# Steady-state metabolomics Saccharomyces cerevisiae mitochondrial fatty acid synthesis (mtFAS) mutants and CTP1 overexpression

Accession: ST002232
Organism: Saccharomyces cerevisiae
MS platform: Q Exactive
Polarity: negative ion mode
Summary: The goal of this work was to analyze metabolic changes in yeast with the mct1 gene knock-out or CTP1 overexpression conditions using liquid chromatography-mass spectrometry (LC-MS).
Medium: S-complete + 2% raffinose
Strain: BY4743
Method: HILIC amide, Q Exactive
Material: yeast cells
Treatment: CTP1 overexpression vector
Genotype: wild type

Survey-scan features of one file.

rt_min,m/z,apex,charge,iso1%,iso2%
6.85,187.109,2.3e6,-,-,-
6.85,259.018,9.2e6,1,11,-
6.85,407.173,2.1e6,-,-,-
6.85,668.184,1.7e6,-,-,-
6.85,595.158,1.3e6,-,-,-
6.86,115.921,7.5e6,-,-,-
6.86,109.041,4.8e6,1,10,-
6.86,424.081,4.3e6,-,-,-
6.86,157.062,3.7e6,-,-,-
6.86,390.144,2.9e6,-,-,-
6.86,550.149,2.0e6,-,-,-
6.86,630.167,1.8e6,-,-,-
6.86,669.179,1.7e6,1,51,-
6.86,332.183,1.6e6,-,-,-
6.86,221.093,1.6e6,-,-,-
6.86,634.234,1.4e6,-,-,-
6.86,467.087,1.3e6,-,-,-
6.86,106.041,1.3e6,-,-,-
6.86,117.929,1.3e6,-,-,-
6.86,142.066,7.6e6,1,13,-
6.86,103.056,5.0e6,-,-,-
6.86,100.934,4.6e6,-,-,-
6.86,204.080,3.8e6,-,-,-
6.86,114.020,2.4e6,-,-,-
6.86,327.085,2.4e6,-,-,-
6.86,157.077,2.1e6,-,-,-
6.86,629.174,2.0e6,-,-,-
6.86,217.083,1.5e6,-,-,-
6.86,596.153,1.4e6,1,54,-
6.86,192.067,4.4e6,1,15,-
6.86,406.117,2.7e6,1,26,-
6.86,126.020,2.1e6,-,-,-
6.87,589.161,4.4e6,1,40,39
6.87,75.009,2.1e6,-,-,-
6.87,242.003,7.4e6,1,7,-
6.87,72.009,6.1e6,-,-,-
6.87,667.183,3.6e6,-,-,-
6.87,383.097,2.2e6,-,-,-
6.87,560.170,2.2e6,1,27,-
6.87,463.092,2.2e6,-,-,-
6.87,422.029,1.9e6,-,-,-
6.87,131.095,1.6e6,-,-,-
6.88,628.171,4.9e6,-,-,-
6.88,204.091,2.2e6,-,-,-
6.88,165.069,3.0e6,-,-,-
6.88,166.079,3.0e6,-,-,-
6.88,70.030,1.6e6,-,-,-
6.88,428.076,1.3e6,-,-,-
6.89,205.089,3.2e6,-,-,-
6.89,130.082,3.0e6,-,-,-
6.89,186.056,3.8e6,-,-,-
6.89,426.077,1.7e6,-,-,-
6.89,257.950,6.6e6,1,20,-
6.89,555.176,5.5e6,1,36,-
6.89,254.956,3.6e6,-,-,-
6.89,399.071,1.4e6,-,-,-
6.90,594.187,2.7e6,1,43,38
6.90,317.148,2.0e6,-,-,-
6.90,356.159,1.9e6,-,-,-
6.90,333.122,1.8e6,-,-,-
6.91,516.165,3.9e6,-,-,-
6.91,239.940,1.9e6,-,-,-
6.91,316.062,1.8e6,-,-,-
6.91,413.103,1.4e6,-,-,-
6.92,390.097,3.8e6,1,20,40
6.92,557.171,2.5e6,-,-,-
6.92,526.186,1.3e6,-,-,-
6.92,482.181,6.5e6,1,29,-
6.92,372.133,1.7e6,-,-,-
6.92,169.041,1.3e6,-,-,-
6.93,158.023,3.9e6,-,-,-
6.93,96.009,3.7e6,-,-,-
6.93,394.091,2.1e6,-,-,-
6.93,258.949,1.9e6,-,-,-
6.93,521.191,5.4e6,1,32,42
6.93,411.107,3.2e6,-,-,-
6.93,86.025,2.3e6,-,-,-
6.93,351.086,2.1e6,-,-,-
6.93,419.030,1.5e6,-,-,-
6.93,417.035,3.5e6,-,-,-
6.93,70.030,3.3e6,-,-,-
6.93,484.176,2.7e6,-,-,-
6.93,204.080,1.6e6,-,-,-
6.93,346.035,1.6e6,-,-,-
6.94,114.033,3.2e6,-,-,-
6.94,378.024,2.3e6,-,-,-
6.94,397.091,1.5e6,-,-,-
6.94,353.014,5.5e6,-,-,-
6.94,128.027,1.3e6,-,-,-
6.95,130.081,5.5e6,-,-,-
6.95,344.040,3.9e6,-,-,-
6.95,129.043,1.4e6,-,-,-
6.95,111.020,6.1e6,-,-,-
6.96,132.094,6.2e6,-,-,-
6.96,324.024,1.7e6,-,-,-
6.96,308.050,2.3e6,-,-,-
6.96,407.114,2.8e6,-,-,-
6.97,257.078,1.6e6,-,-,-
6.97,388.045,4.0e6,-,-,-
6.97,349.034,3.3e6,-,-,-
6.97,297.086,2.1e6,-,-,-
6.97,146.046,1.8e6,-,-,-
6.97,390.040,1.5e6,-,-,-
6.98,129.033,4.3e6,-,-,-
6.98,298.963,7.6e6,1,13,-
6.98,279.060,5.1e6,-,-,-
6.98,295.034,3.8e6,-,-,-
6.98,200.986,1.5e6,-,-,-
6.99,317.045,8.2e6,1,15,19
6.99,386.977,1.4e6,-,-,-
7.00,82.030,2.6e6,-,-,-
7.00,448.122,2.5e6,-,-,-
7.00,144.046,1.5e6,-,-,-
7.00,316.054,3.0e6,-,-,-
7.00,288.055,2.7e6,-,-,-
7.00,199.969,2.2e6,-,-,-
7.00,105.020,1.7e6,-,-,-
7.00,110.025,1.6e6,-,-,-
7.00,115.040,3.5e6,-,-,-
7.00,176.065,2.7e6,-,-,-
7.01,401.095,4.0e6,-,-,-
7.01,247.094,3.6e6,-,-,-
7.01,181.955,1.5e6,-,-,-
7.01,281.112,4.3e6,-,-,-
7.01,261.028,2.0e6,-,-,-
7.02,129.044,2.3e6,-,-,-
7.02,98.025,2.1e6,-,-,-
7.02,242.003,3.4e6,-,-,-
7.02,228.960,3.2e6,-,-,-
7.02,106.041,2.7e6,-,-,-
7.02,112.024,2.4e6,-,-,-
7.02,159.086,2.1e6,-,-,-
7.02,183.974,1.7e6,-,-,-
7.02,171.067,1.5e6,-,-,-
7.03,317.102,9.2e6,-,-,-
7.03,379.118,4.0e6,-,-,-
7.03,225.966,2.0e6,-,-,-
7.03,126.020,1.9e6,-,-,-
7.03,316.046,1.9e6,-,-,-
7.03,186.023,1.3e6,-,-,-
7.03,100.934,5.9e6,-,-,-
7.03,113.061,2.9e6,-,-,-
7.03,378.121,2.0e6,-,-,-
7.03,116.921,1.9e6,-,-,-
7.04,453.190,4.7e6,1,31,-
7.04,414.246,2.7e6,-,-,-
7.04,99.926,2.5e6,-,-,-
7.04,365.102,2.4e6,-,-,-
7.04,452.189,2.8e6,-,-,-
7.05,136.892,4.1e6,-,-,-
7.05,319.097,3.6e6,-,-,-
7.05,455.188,2.1e6,-,-,-
7.06,362.103,2.9e6,-,-,-
7.06,342.987,1.5e6,-,-,-
7.06,355.074,1.5e6,-,-,-
7.06,194.906,3.6e6,-,-,-
7.06,353.078,2.1e6,-,-,-
7.06,154.034,1.8e6,-,-,-
7.06,354.076,1.4e6,-,-,-
7.07,363.107,5.7e6,-,-,-
7.07,183.041,3.0e6,-,-,-
7.07,117.929,2.1e6,-,-,-
7.07,299.138,9.4e6,1,21,7
7.07,360.107,7.0e6,-,-,-
7.07,135.895,1.5e6,-,-,-
7.08,128.072,1.6e6,-,-,-
7.08,213.013,4.0e6,-,-,-
7.08,106.041,3.0e6,-,-,-
7.08,130.104,2.2e6,-,-,-
7.08,221.093,1.8e6,-,-,-
7.09,187.109,2.7e6,-,-,-
7.09,198.075,1.4e6,-,-,-
7.09,130.139,1.3e6,-,-,-
7.10,217.119,3.1e6,-,-,-
7.10,130.039,1.8e6,-,-,-
7.10,130.100,1.7e6,-,-,-
7.10,227.140,1.4e6,-,-,-
7.10,146.966,1.5e6,-,-,-
7.11,106.041,2.8e6,-,-,-
7.11,758.043,1.5e6,1,38,-
7.17,106.041,2.2e6,-,-,-
7.21,111.020,3.6e6,-,-,-
7.23,106.041,1.9e6,-,-,-
7.25,282.084,9.6e6,1,13,-
7.25,113.025,2.7e6,-,-,-
7.25,212.091,2.2e6,-,-,-
7.26,113.025,3.6e6,-,-,-
7.27,106.041,3.1e6,-,-,-
7.28,113.025,5.0e6,-,-,-
7.28,343.172,1.6e6,-,-,-
7.30,132.868,1.5e6,-,-,-
7.31,111.020,2.7e6,-,-,-
7.32,315.050,1.3e6,-,-,-
7.32,113.025,6.3e6,-,-,-
7.32,128.031,1.6e6,-,-,-
7.34,111.020,2.8e6,-,-,-
7.34,337.040,1.9e6,-,-,-
7.34,114.039,1.8e6,-,-,-
7.34,337.089,1.3e6,-,-,-
7.35,310.151,3.5e6,-,-,-
7.35,128.031,2.1e6,-,-,-
7.35,256.951,1.8e6,-,-,-
7.37,128.031,3.0e6,-,-,-
7.37,114.020,1.7e6,-,-,-
7.37,308.050,3.1e6,-,-,-
7.38,130.041,2.3e6,-,-,-
7.39,114.039,1.8e6,-,-,-
7.39,128.031,3.8e6,-,-,-
7.42,111.020,3.0e6,1,10,-
7.42,128.031,4.3e6,-,-,-
7.42,128.031,5.9e6,-,-,-
7.43,101.025,6.3e6,-,-,-
7.43,149.047,2.6e6,-,-,-
7.45,128.032,6.0e6,-,-,-
7.46,227.140,2.3e6,-,-,-
7.47,111.020,3.9e6,-,-,-
7.47,129.033,2.5e6,-,-,-
7.48,128.030,5.1e6,-,-,-
7.49,149.047,4.4e6,-,-,-
7.49,204.981,1.3e6,-,-,-
7.50,319.077,2.7e6,1,13,-
7.50,150.040,5.7e6,-,-,-
7.50,330.103,1.6e6,-,-,-
7.50,100.934,1.4e6,-,-,-
7.50,413.036,1.4e6,-,-,-
7.51,111.020,3.6e6,-,-,-
7.51,230.047,1.7e6,-,-,-
7.51,100.041,3.2e6,-,-,-
7.51,353.014,1.3e6,-,-,-
7.52,128.030,6.7e6,-,-,-
7.52,299.068,4.3e6,-,-,-
7.52,335.050,2.6e6,-,-,-
7.52,504.061,1.8e6,-,-,-
7.52,149.047,5.2e6,-,-,-
7.53,329.111,3.9e6,1,17,-
7.53,315.042,2.7e6,-,-,-
7.53,448.107,1.8e6,-,-,-
7.53,106.041,1.8e6,-,-,-
7.53,176.039,1.5e6,-,-,-
7.54,87.009,6.4e6,-,-,-
7.54,111.020,3.4e6,-,-,-
7.54,502.066,3.3e6,-,-,-
7.54,114.028,1.6e6,-,-,-
7.54,119.035,7.8e6,-,-,-
7.54,131.035,6.1e6,-,-,-
7.54,187.073,3.0e6,1,12,-
7.54,204.981,2.6e6,-,-,-
7.54,115.921,1.9e6,-,-,-
7.55,128.032,9.5e6,-,-,-
7.55,149.048,4.3e6,1,13,7
7.55,90.028,1.8e6,-,-,-
7.56,242.960,4.0e6,-,-,-
7.56,428.098,1.8e6,-,-,-
7.56,209.950,3.4e6,-,-,-
7.56,82.030,1.7e6,-,-,-
7.56,146.046,1.4e6,-,-,-
7.57,310.103,3.1e6,-,-,-
7.57,128.045,1.4e6,-,-,-
7.57,127.986,1.5e6,-,-,-
7.57,335.002,1.4e6,-,-,-
7.58,111.020,3.5e6,-,-,-
7.58,333.006,3.4e6,-,-,-
7.59,130.040,5.7e6,-,-,-
7.59,179.063,2.1e6,-,-,-
7.59,125.025,3.0e6,-,-,-
7.60,82.030,1.7e6,-,-,-
7.60,295.034,4.5e6,1,16,-
7.60,204.981,1.8e6,-,-,-
7.60,228.960,1.7e6,-,-,-
7.61,83.014,1.3e6,-,-,-
7.61,73.029,1.8e6,-,-,-
7.63,83.014,1.4e6,-,-,-
7.64,129.043,4.3e6,-,-,-
7.64,111.020,3.4e6,-,-,-
7.64,408.090,1.7e6,-,-,-
7.65,85.030,8.5e6,-,-,-
7.65,203.104,1.7e6,-,-,-
7.65,97.030,1.3e6,-,-,-
7.66,82.030,1.7e6,-,-,-
7.66,204.981,1.9e6,-,-,-
7.68,95.014,3.0e6,-,-,-
7.71,101.025,8.9e6,-,-,-
7.72,111.020,3.1e6,-,-,-
7.72,216.036,2.4e6,-,-,-
7.73,248.078,6.9e6,-,-,-
7.73,113.036,2.7e6,-,-,-
7.73,242.052,1.5e6,-,-,-
7.74,129.044,1.5e6,-,-,-
7.75,173.093,4.3e6,1,9,-
7.75,160.062,1.3e6,1,10,-
7.75,247.094,1.3e6,1,13,-
7.76,113.036,2.4e6,-,-,-
7.76,179.063,1.4e6,-,-,-
7.76,341.128,1.4e6,1,22,-
7.77,217.003,1.6e6,-,-,-
7.78,105.020,2.4e6,-,-,-
7.78,131.035,4.0e6,-,-,-
7.79,187.109,8.3e6,1,10,-
7.79,87.009,4.1e6,-,-,-
7.79,133.051,1.8e6,-,-,-
7.81,106.041,2.7e6,-,-,-
7.81,85.030,4.7e6,-,-,-
7.81,201.026,2.8e6,-,-,-
7.81,130.092,2.8e6,-,-,-
7.84,106.041,2.6e6,-,-,-
7.85,128.040,3.6e6,-,-,-
7.85,262.070,1.3e6,-,-,-
7.85,180.072,4.4e6,-,-,-
7.86,218.022,1.7e6,-,-,-
7.88,180.073,3.3e6,-,-,-
7.88,278.981,8.0e6,-,-,-
7.88,242.960,3.8e6,-,-,-
7.89,113.036,1.9e6,-,-,-
7.90,289.070,3.9e6,-,-,-
7.91,253.093,3.2e6,-,-,-
7.92,291.067,1.4e6,-,-,-
7.92,287.052,8.3e6,-,-,-
7.92,181.064,1.6e6,-,-,-
7.93,117.929,1.8e6,-,-,-
7.95,71.014,4.9e6,-,-,-
7.95,401.093,2.7e6,-,-,-
7.95,208.062,2.5e6,-,-,-
7.95,113.036,2.5e6,-,-,-
7.95,181.077,1.7e6,-,-,-
7.96,238.025,2.0e6,-,-,-
7.96,180.059,3.3e6,-,-,-
7.96,164.044,2.2e6,-,-,-
7.96,106.041,1.6e6,-,-,-
7.97,181.064,1.9e6,-,-,-
7.98,187.073,7.3e6,-,-,-
7.98,217.992,6.5e6,-,-,-
7.98,115.921,3.2e6,-,-,-
7.98,182.074,1.8e6,-,-,-
7.98,119.051,5.8e6,1,9,-
7.98,421.078,3.8e6,1,21,8
7.98,281.018,2.8e6,1,12,-
7.99,93.035,4.4e6,1,10,-
7.99,417.060,3.0e6,-,-,-
7.99,564.184,2.3e6,1,46,23
7.99,419.056,1.3e6,1,32,-
7.99,249.981,9.4e6,-,-,-
7.99,116.075,8.0e6,-,-,-
7.99,400.100,7.9e6,-,-,-
7.99,100.934,2.1e6,-,-,-
7.99,113.036,2.4e6,-,-,-
8.00,236.002,2.8e6,-,-,-
8.00,181.077,2.0e6,-,-,-
8.00,182.071,2.5e6,-,-,-
8.00,99.926,1.4e6,-,-,-
8.01,154.062,1.7e6,-,-,-
8.01,266.047,1.3e6,-,-,-
8.02,113.025,4.2e6,-,-,-
8.02,146.083,2.1e6,-,-,-
8.02,319.127,1.9e6,-,-,-
8.02,181.064,1.7e6,-,-,-
8.03,335.102,1.6e6,1,26,-
8.04,130.092,2.0e6,1,12,-
8.05,480.118,1.4e6,-,-,-
8.06,144.067,2.5e6,-,-,-
8.06,213.125,1.7e6,-,-,-
8.06,196.062,1.6e6,-,-,-
8.06,180.073,5.1e6,-,-,-
8.07,106.041,1.9e6,-,-,-
8.07,345.178,1.5e6,-,-,-
8.08,194.906,2.0e6,-,-,-
8.08,317.126,1.4e6,-,-,-
8.08,180.072,6.7e6,-,-,-
8.08,377.086,1.7e6,-,-,-
8.09,404.105,1.5e6,-,-,-
8.09,115.040,2.6e6,1,7,-
8.10,235.072,1.5e6,-,-,-
8.10,237.092,1.4e6,-,-,-
8.11,728.153,2.2e6,1,32,11
8.11,281.050,1.6e6,1,13,-
8.11,110.073,1.4e6,-,-,-
8.11,192.034,1.4e6,-,-,-
8.12,339.069,2.4e6,1,13,9
8.12,173.057,2.2e6,1,9,12
8.12,244.130,1.9e6,1,12,-
8.12,113.061,1.8e6,-,-,-
8.12,154.063,3.5e6,-,-,-
8.12,115.040,2.8e6,-,-,-
8.13,106.041,3.1e6,-,-,-
8.13,187.098,2.6e6,-,-,-
8.13,295.998,5.0e6,1,15,-
8.13,323.079,2.3e6,1,14,-
8.14,171.041,3.8e6,-,-,-
8.14,233.078,3.9e6,1,10,-
8.14,155.047,2.4e6,1,9,-
8.15,130.092,1.8e6,-,-,-
8.16,106.041,3.7e6,-,-,-
8.16,135.030,7.0e6,-,-,-
8.17,113.025,1.6e6,-,-,-
8.19,369.121,6.0e6,1,14,-
8.20,334.070,1.4e6,1,16,32
8.20,368.125,1.6e6,-,-,-
8.21,113.025,1.7e6,-,-,-
8.21,121.030,1.5e6,-,-,-
8.21,241.012,4.1e6,1,7,-
8.22,371.136,2.1e6,-,-,-
